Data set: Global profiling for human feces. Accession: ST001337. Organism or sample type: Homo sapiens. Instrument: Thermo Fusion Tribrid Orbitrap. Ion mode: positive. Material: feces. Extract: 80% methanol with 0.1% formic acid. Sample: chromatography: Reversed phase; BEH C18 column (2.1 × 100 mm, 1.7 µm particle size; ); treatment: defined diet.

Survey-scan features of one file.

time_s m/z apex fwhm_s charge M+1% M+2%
144 231.1453 5.9e5 3 - - -
144 220.0970 4.1e5 9 - - -
144 147.0476 3.4e5 7 - - -
144 351.1552 3.3e5 7 - - -
144 230.1135 2.5e5 5 - - -
144 221.1286 1.7e5 43 - - -
144 264.1442 1.6e5 23 - - -
144 322.1286 1.5e5 8 - - -
144 207.0765 1.5e5 8 - - -
144 196.1333 1.4e5 127 - - -
144 205.0973 1.2e5 19 - - -
145 292.1545 8.4e5 7 - - -
145 149.0599 6.9e5 8 - - -
145 184.1082 5.4e5 7 - - -
145 156.1385 5.0e5 6 - - -
145 93.0702 4.1e5 16 - - -
145 238.1188 2.8e5 8 - - -
145 373.1720 1.4e5 5 - - -
145 246.0973 1.2e5 9 - - -
146 228.1344 1.3e6 6 - - -
146 131.0494 1.2e6 5 - - -
146 363.1414 1.1e6 5 - - -
146 200.0919 1.1e6 7 - - -
146 164.1072 7.4e5 10 - - -
146 254.1388 4.9e5 20 - - -
146 264.1345 4.1e5 6 - - -
146 258.1338 4.1e5 9 - - -
146 118.0654 3.9e5 8 - - -
146 333.2022 3.1e5 6 - - -
146 226.1369 2.3e5 5 - - -
146 319.1290 2.2e5 7 - - -
146 163.0755 1.5e5 289 - - -
146 377.1921 1.3e5 11 - - -
147 109.0287 1.4e6 10 - - -
147 185.0810 8.0e5 22 - - -
147 242.1024 7.7e5 9 - - -
147 146.0602 7.3e5 8 - - -
147 256.1181 5.5e5 37 - - -
147 101.0730 4.1e5 8 - - -
147 370.1500 3.8e5 4 - - -
